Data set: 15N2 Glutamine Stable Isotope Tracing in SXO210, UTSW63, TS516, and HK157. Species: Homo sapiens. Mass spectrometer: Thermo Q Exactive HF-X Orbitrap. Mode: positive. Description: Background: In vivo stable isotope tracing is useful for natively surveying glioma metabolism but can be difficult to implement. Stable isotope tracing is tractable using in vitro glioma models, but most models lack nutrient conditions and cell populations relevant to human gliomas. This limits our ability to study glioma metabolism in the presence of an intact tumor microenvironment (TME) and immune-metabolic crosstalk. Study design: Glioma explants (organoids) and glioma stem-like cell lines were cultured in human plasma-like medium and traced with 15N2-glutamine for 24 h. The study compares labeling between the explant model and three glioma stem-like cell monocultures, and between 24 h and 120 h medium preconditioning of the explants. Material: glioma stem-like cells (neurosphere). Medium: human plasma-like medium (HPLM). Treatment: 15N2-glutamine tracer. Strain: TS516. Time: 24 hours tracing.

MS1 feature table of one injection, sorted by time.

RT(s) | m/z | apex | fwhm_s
177 | 212.152 | 2.5e4 | 11
177 | 173.078 | 2.4e4 | 14
177 | 824.554 | 2.2e4 | 40
177 | 304.398 | 2.2e4 | 20
179 | 250.093 | 2.0e5 | 23
179 | 106.086 | 7.1e4 | 19
179 | 244.263 | 3.1e4 | 21
179 | 414.999 | 3.1e4 | 28
179 | 250.987 | 2.6e4 | 63
179 | 96.080 | 2.2e4 | 15
181 | 716.555 | 2.8e4 | 6
181 | 212.037 | 2.8e4 | 20
181 | 112.075 | 2.7e4 | 40
181 | 755.537 | 2.5e4 | 32
181 | 430.973 | 2.2e4 | 14
182 | 170.128 | 3.4e5 | 22
182 | 246.962 | 3.6e4 | 8
182 | 237.195 | 2.9e4 | 95
182 | 194.153 | 2.2e4 | 8
183 | 339.344 | 4.5e4 | 27
183 | 313.174 | 2.5e4 | 8
183 | 215.125 | 2.5e4 | 23
183 | 814.685 | 2.1e4 | 29
183 | 142.110 | 2.1e4 | 12
183 | 160.096 | 2.1e4 | 9
184 | 284.294 | 5.0e4 | 47
184 | 166.086 | 2.8e4 | 81
184 | 207.158 | 2.6e4 | 21
184 | 98.071 | 2.4e4 | 23
185 | 279.130 | 1.0e5 | 42
185 | 118.065 | 3.3e4 | 22
185 | 97.065 | 2.4e4 | 68
185 | 184.144 | 2.3e4 | 40
186 | 631.563 | 2.3e4 | 20
186 | 239.138 | 2.3e4 | 8
188 | 214.035 | 4.6e4 | 44
188 | 182.190 | 3.2e4 | 51
188 | 740.518 | 2.4e4 | 19
189 | 257.149 | 1.7e5 | 39
189 | 108.080 | 4.8e4 | 12
189 | 193.133 | 3.1e4 | 41
189 | 212.152 | 2.6e4 | 16
189 | 842.587 | 2.4e4 | 6
189 | 700.525 | 2.2e4 | 18
189 | 780.587 | 2.2e4 | 26
189 | 729.559 | 2.2e4 | 30
189 | 240.231 | 2.1e4 | 22
190 | 204.051 | 3.9e4 | 34
190 | 111.080 | 3.5e4 | 29
190 | 142.122 | 2.1e4 | 27
190 | 674.509 | 2.1e4 | 8
191 | 262.936 | 3.1e4 | 5
191 | 139.123 | 2.8e4 | 15
191 | 232.952 | 2.3e4 | 11
192 | 314.146 | 2.8e4 | 26
192 | 121.101 | 2.3e4 | 23
193 | 236.034 | 3.5e4 | 18
193 | 115.086 | 2.8e4 | 47
193 | 625.516 | 2.6e4 | 43
193 | 232.061 | 2.1e4 | 6
195 | 198.079 | 1.7e5 | 20
195 | 188.092 | 3.4e4 | 14
195 | 747.570 | 2.5e4 | 42
195 | 155.081 | 2.1e4 | 7
196 | 258.152 | 2.2e4 | 40
197 | 263.095 | 5.8e4 | 33
198 | 118.068 | 2.1e4 | 11
199 | 99.055 | 2.2e5 | 204
199 | 190.125 | 2.3e4 | 20
199 | 212.038 | 2.2e4 | 9
200 | 129.065 | 6.6e4 | 40
200 | 160.096 | 2.7e4 | 18
200 | 192.138 | 2.7e4 | 26
200 | 107.085 | 2.3e4 | 52
200 | 110.060 | 2.2e4 | 62
202 | 207.158 | 2.6e4 | 48
202 | 123.091 | 2.2e4 | 53
202 | 214.098 | 2.1e4 | 23
203 | 126.091 | 4.5e4 | 84
203 | 151.096 | 3.9e4 | 32
203 | 114.893 | 3.1e4 | 38
203 | 141.983 | 2.3e4 | 8
203 | 297.123 | 2.3e4 | 12
204 | 275.141 | 1.5e5 | 40
204 | 310.200 | 5.0e4 | 75
204 | 319.135 | 4.6e4 | 28
204 | 289.946 | 4.5e4 | 68
204 | 284.989 | 3.1e4 | 98
204 | 212.152 | 2.6e4 | 38
204 | 141.110 | 2.4e4 | 13
204 | 215.125 | 2.4e4 | 20
204 | 438.377 | 2.2e4 | 13
205 | 88.050 | 3.0e5 | 114
205 | 225.051 | 1.5e5 | 156
205 | 362.252 | 3.7e4 | 15
205 | 212.101 | 3.5e4 | 34
205 | 415.210 | 3.2e4 | 11
205 | 753.559 | 2.5e4 | 28
205 | 251.184 | 2.3e4 | 11
205 | 283.174 | 2.2e4 | 15
